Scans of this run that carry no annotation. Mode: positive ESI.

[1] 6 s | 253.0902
#ProductMz	Intensity
195.0356	999
116.9682	629
59.0633	345
253.0930	127
134.9787	49
152.9895	35

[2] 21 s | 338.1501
#ProductMz	Intensity
265.0817	999
293.0748	618
266.0887	594
221.0943	136
179.0305	79
220.0850	68
177.0343	67
219.0783	62
248.0806	49

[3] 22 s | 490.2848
#ProductMz	Intensity
490.2885	999
473.2578	562
147.0652	70
186.9952	53
133.0857	50
162.0538	43
177.1098	40
269.0001	40
219.1316	38
472.1497	37
326.0568	36
103.0363	35
89.0624	32
325.0221	31
103.0422	29
473.3173	28
260.9319	28
348.1028	24

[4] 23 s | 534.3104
#ProductMz	Intensity
534.3096	999
284.9740	272
369.9474	181
450.9655	143
286.9709	114
205.9660	96
204.9646	96
451.9911	95
300.9418	93
287.9726	91
474.1098	88
368.9586	77
112.8959	69
285.9617	68
133.0843	67
268.9850	66
260.9377	65
253.0192	64

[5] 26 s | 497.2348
#ProductMz	Intensity
497.2344	999
136.9397	276
316.9199	253
218.9432	156
234.9167	121
398.9230	77
300.9462	75
332.8950	45
414.8928	17

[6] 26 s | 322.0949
#ProductMz	Intensity
276.0201	999
138.9362	567
71.0142	439
59.0507	308
160.1140	304
185.0881	218
139.9190	190
139.9440	190
185.0785	109
58.0672	92

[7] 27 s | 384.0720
#ProductMz	Intensity
384.0730	999
305.0982	498
293.9804	44
247.0560	40
136.9396	36
367.2652	29
337.9701	28
301.9487	26
283.1182	26
218.9419	21
233.9833	16

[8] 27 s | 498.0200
#ProductMz	Intensity
416.0181	999
498.0194	258
400.0440	175
337.0458	96

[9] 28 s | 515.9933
#ProductMz	Intensity
418.0150	999
416.0137	376
337.0461	170
339.0441	87
453.9655	72
417.0251	46
176.8792	35
453.9843	31

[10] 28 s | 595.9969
#ProductMz	Intensity
416.0149	999
595.9974	291
337.0437	110
538.0279	77
402.0445	77
400.0398	43
498.0194	43

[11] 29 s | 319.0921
#ProductMz	Intensity
319.0924	999
160.9022	254
138.9379	136
94.9300	119
236.9323	89
235.0991	67
218.9464	64
98.9760	58
162.8985	55
59.0636	44
136.9427	42
176.8748	39
237.0920	22
236.9660	22

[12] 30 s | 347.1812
#ProductMz	Intensity
347.1836	999
199.0612	326
303.0265	214
198.0586	211
180.0486	205
285.0189	192
181.0541	176
137.0783	91
303.0429	90
169.1104	78
286.9975	73
258.9684	69
168.1035	67
151.0947	64
171.0098	56
259.0447	55
155.0334	54
138.9830	51

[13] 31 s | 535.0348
#ProductMz	Intensity
535.0350	999
302.9878	186
348.9772	157
188.0735	91
301.9774	74
347.9742	50
293.9573	32
183.9543	16
463.9942	16
349.9822	16
259.9673	14
260.9766	13
195.0335	11
317.9737	11
142.0705	11
313.9838	11
491.9955	8
491.0379	8

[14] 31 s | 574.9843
#ProductMz	Intensity
574.9910	999
425.1346	187
359.9263	90
387.9224	75
219.1856	56
427.1352	39
425.1180	39
425.1642	20
160.8990	18
228.0269	14

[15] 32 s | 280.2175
#ProductMz	Intensity
280.2201	999
202.0497	634
262.2052	325
149.0224	299
201.0456	284
98.9764	260
58.0685	173
150.0256	170
158.9989	153
113.0605	132
263.1575	95
159.9979	80
217.1507	79
220.0204	78
263.1953	76
260.2039	75
122.0677	72
262.1669	68

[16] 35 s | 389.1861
#ProductMz	Intensity
195.0361	999
389.1854	483
116.9681	344
371.0550	247
105.0716	218
106.0737	191
371.2559	42
121.0614	40
77.0420	35
134.9815	33

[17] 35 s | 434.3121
#ProductMz	Intensity
434.3113	999
417.2174	962
119.0853	327
120.0888	216
59.0631	164
135.0801	147
136.0839	100
283.1440	65
121.0935	61
282.1414	42
137.0871	40
416.2170	38
107.0855	32

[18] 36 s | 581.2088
#ProductMz	Intensity
195.0350	999
581.2137	293
116.9688	118
167.1169	54
437.1918	46

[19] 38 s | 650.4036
#ProductMz	Intensity
650.4078	999
219.1753	633
415.2108	160
387.1859	52
432.2475	45
119.0845	38
404.2049	29
281.1371	24
415.2371	24
456.1570	21
456.1911	21

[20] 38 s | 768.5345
#ProductMz	Intensity
376.2599	999
393.2852	565
768.5359	178
453.1678	109
751.5226	56
454.1790	47
454.1602	47
751.4819	40

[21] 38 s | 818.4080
#ProductMz	Intensity
415.2111	999
432.2367	508
387.1792	294
818.4076	213
404.2070	154
119.0850	108
281.1374	59
135.0819	35

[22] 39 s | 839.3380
#ProductMz	Intensity
453.1679	999
425.1346	353
839.3411	112

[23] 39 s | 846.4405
#ProductMz	Intensity
415.2112	999
432.2379	416
846.4395	166
119.0861	114
281.1388	66
135.0805	31

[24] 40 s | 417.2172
#ProductMz	Intensity
417.2162	999
119.0857	817
120.0891	542
121.0925	141
135.0793	48
136.0845	39
91.0554	35

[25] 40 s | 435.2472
#ProductMz	Intensity
418.2192	999
120.0893	266
119.0854	256
435.2431	172
229.0019	107
121.0917	101
135.0784	91
136.0829	90
59.0631	72
137.0867	55
417.2169	48
284.1441	45
165.0306	45
282.1399	45
183.0413	43
379.1107	36
283.1467	35
107.0885	32

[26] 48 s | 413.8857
#ProductMz	Intensity
397.2599	999
396.2253	998
285.1278	726
280.1225	599
119.0882	586
341.1912	529
267.1220	527
294.0020	522
279.1265	478
267.1304	410
293.0076	368
232.9942	328
85.0303	264
267.1151	234
100.1117	215
134.0552	166
195.0329	100
134.0634	83

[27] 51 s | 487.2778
#ProductMz	Intensity
487.2815	999
59.0623	187
427.0109	53
324.9045	32
73.0768	20
232.9732	13
195.0360	12
100.1136	12
427.2134	11
485.7579	10
366.9478	8
146.8723	8
469.3122	6
469.3458	6

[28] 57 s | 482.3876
#ProductMz	Intensity
447.3461	999
465.3568	986
429.3336	845
283.1742	616
411.3239	389
401.3397	235
387.3206	148
133.0858	129
279.2302	114
422.2204	82
419.3509	77
89.0597	72
393.3123	67
315.2308	64
177.1098	64
305.2433	47
195.0352	44
405.3394	39

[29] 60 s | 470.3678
#ProductMz	Intensity
470.3676	999
453.3459	593
389.3384	272
435.3418	179
417.3362	165
327.1973	125
133.0853	83
89.0600	64
399.3237	62
259.2269	52
177.1129	52
407.3532	50
452.3622	46
375.3270	38
215.2018	32
184.0726	29
305.2468	28
453.2227	28

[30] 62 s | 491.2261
#ProductMz	Intensity
491.2309	999
59.0623	236
473.3527	86
431.2578	72
195.0355	69
455.3457	57
371.2138	46
432.2149	44
379.1592	39
431.3563	38
431.1261	38
435.2297	34
429.0341	30
416.2139	30
403.3619	28
323.1011	26
437.3401	25
431.2230	25

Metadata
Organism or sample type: Homo sapiens
Material: fasted plasma
Clinical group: bipolar disorder (type I)
Method: positive mode QTOF
Title: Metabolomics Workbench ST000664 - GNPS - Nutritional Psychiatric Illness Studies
